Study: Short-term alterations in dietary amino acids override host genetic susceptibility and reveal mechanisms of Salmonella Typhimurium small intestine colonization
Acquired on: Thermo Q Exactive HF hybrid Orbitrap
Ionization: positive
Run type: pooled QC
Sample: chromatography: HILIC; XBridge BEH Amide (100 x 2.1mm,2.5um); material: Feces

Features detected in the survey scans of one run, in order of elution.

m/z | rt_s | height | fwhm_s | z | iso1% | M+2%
515.2828 | 427 | 4.1e5 | 8 | - | - | -
492.2391 | 427 | 4.0e5 | 5 | - | - | -
185.0922 | 427 | 3.3e5 | 7 | - | - | -
258.1449 | 427 | 3.2e5 | 9 | - | - | -
230.1501 | 427 | 3.2e5 | 5 | - | - | -
493.2391 | 427 | 3.0e5 | 5 | - | - | -
367.1500 | 427 | 2.8e5 | 32 | - | - | -
342.1662 | 428 | 2.4e6 | 8 | 1 | 14 | -
146.0813 | 428 | 1.3e6 | 15 | - | - | -
314.1710 | 428 | 1.2e6 | 18 | - | - | -
294.1006 | 428 | 1.1e6 | 15 | 1 | 14 | -
311.1237 | 428 | 1.1e6 | 5 | - | - | -
212.1031 | 428 | 9.5e5 | 7 | - | - | -
259.0055 | 428 | 7.2e5 | 7 | - | - | -
401.3122 | 428 | 6.3e5 | 7 | 1 | 20 | -
402.2349 | 428 | 5.7e5 | 7 | - | - | -
179.0486 | 428 | 5.0e5 | 7 | - | - | -
662.3984 | 428 | 4.9e5 | 7 | - | - | -
840.5189 | 428 | 4.6e5 | 7 | 1 | 45 | -
128.0706 | 428 | 4.4e5 | 36 | - | - | -
393.2496 | 428 | 3.8e5 | 5 | - | - | -
348.0529 | 428 | 3.5e5 | 5 | - | - | -
118.0610 | 428 | 3.4e5 | 5 | - | - | -
244.0929 | 428 | 3.3e5 | 5 | - | - | -
374.2034 | 430 | 1.6e6 | 7 | 1 | 17 | -
342.1560 | 430 | 1.5e6 | 7 | 1 | 24 | -
430.3027 | 430 | 6.3e5 | 8 | 1 | 22 | -
310.1393 | 430 | 5.5e5 | 7 | - | - | -
259.0926 | 430 | 5.3e5 | 11 | - | - | -
851.4603 | 430 | 5.1e5 | 5 | 2 | 72 | -
396.1862 | 430 | 4.8e5 | 7 | 1 | 23 | -
851.7108 | 430 | 4.4e5 | 7 | - | - | -
357.2131 | 430 | 4.4e5 | 8 | 1 | 20 | -
465.2818 | 430 | 3.8e5 | 8 | - | - | -
709.9401 | 430 | 3.1e5 | 7 | 2 | 87 | -
640.4394 | 431 | 1.4e6 | 7 | 1 | 37 | -
373.2810 | 431 | 1.1e6 | 7 | 1 | 22 | -
303.1661 | 431 | 9.6e5 | 8 | - | - | -
658.4249 | 431 | 6.8e5 | 7 | 1 | 29 | -
294.2178 | 431 | 3.8e5 | 8 | - | - | -
578.2616 | 431 | 3.8e5 | 5 | - | - | -
110.0712 | 431 | 3.7e5 | 8 | - | - | -
990.9855 | 431 | 3.7e5 | 7 | 2 | 116 | -
288.1555 | 432 | 7.6e5 | 14 | 1 | 13 | -
449.2239 | 432 | 6.5e5 | 7 | 1 | 23 | -
397.1710 | 432 | 5.2e5 | 7 | - | - | -
458.2608 | 432 | 4.0e5 | 10 | - | - | -
472.3244 | 434 | 1.6e6 | 7 | 1 | 19 | -
348.1767 | 434 | 9.5e5 | 10 | 1 | 16 | -
203.1140 | 434 | 6.3e5 | 7 | - | - | -
269.1132 | 434 | 5.6e5 | 7 | - | - | -
407.2657 | 434 | 4.6e5 | 8 | 1 | 28 | -
330.1659 | 434 | 4.4e5 | 11 | - | - | -
914.4829 | 434 | 3.7e5 | 7 | 1 | 44 | -
260.1607 | 435 | 6.7e5 | 7 | - | - | -
470.3339 | 435 | 6.7e5 | 8 | 1 | 28 | -
376.1715 | 435 | 6.2e5 | 19 | - | - | -
306.1659 | 435 | 4.3e5 | 7 | - | - | -
129.0659 | 435 | 3.1e5 | 7 | - | - | -
270.1451 | 435 | 3.1e5 | 19 | - | - | -
401.2872 | 436 | 1.3e6 | 7 | 1 | 18 | -
563.3172 | 436 | 7.2e5 | 6 | 2 | 71 | -
320.1817 | 436 | 6.4e5 | 7 | - | - | -
437.2393 | 436 | 4.9e5 | 7 | - | - | -
169.0973 | 436 | 4.2e5 | 14 | - | - | -
413.2026 | 436 | 4.1e5 | 7 | - | - | -
129.1023 | 436 | 3.4e5 | 9 | - | - | -
188.0919 | 436 | 3.3e5 | 7 | - | - | -
303.1242 | 436 | 3.0e5 | 11 | - | - | -
359.2653 | 438 | 9.0e5 | 11 | 1 | 17 | -
244.1292 | 438 | 7.7e5 | 11 | 1 | 12 | -
587.8290 | 438 | 5.2e5 | 6 | 2 | 51 | -
296.1244 | 438 | 4.3e5 | 7 | - | - | -
522.8063 | 438 | 4.0e5 | 6 | 2 | 44 | -
688.3618 | 438 | 3.6e5 | 7 | 1 | 26 | -
496.2881 | 438 | 3.0e5 | 13 | 1 | 32 | -
161.0922 | 439 | 2.6e6 | 7 | 1 | 6 | -
587.4130 | 439 | 7.8e5 | 7 | 1 | 37 | -
316.1504 | 439 | 6.2e5 | 7 | - | - | -
159.0766 | 439 | 4.0e5 | 7 | - | - | -
419.2139 | 439 | 3.9e5 | 9 | - | - | -
266.1863 | 439 | 3.1e5 | 7 | - | - | -
347.1925 | 441 | 1.8e6 | 8 | 1 | 14 | -
369.1746 | 441 | 4.4e5 | 7 | - | - | -
340.1979 | 441 | 3.9e5 | 21 | 1 | 21 | -
233.1134 | 442 | 1.4e6 | 7 | - | - | -
366.2137 | 442 | 7.6e5 | 14 | 1 | 19 | -
344.1340 | 442 | 7.1e5 | 29 | 1 | 19 | -
232.1293 | 442 | 6.9e5 | 7 | - | - | -
275.1350 | 442 | 4.7e5 | 6 | - | - | -
456.3179 | 442 | 4.1e5 | 11 | 1 | 33 | -
438.7507 | 442 | 3.6e5 | 6 | - | - | -
757.3878 | 442 | 3.4e5 | 7 | 1 | 58 | 46
737.3766 | 442 | 3.0e5 | 7 | - | - | -
276.1555 | 444 | 8.1e5 | 9 | 1 | 14 | 10
303.1662 | 444 | 6.7e5 | 9 | - | - | -
283.1398 | 444 | 6.2e5 | 7 | - | - | -
260.1238 | 444 | 5.1e5 | 12 | - | - | -
244.1182 | 444 | 5.0e5 | 26 | - | - | -
343.1975 | 444 | 3.9e5 | 21 | - | - | -
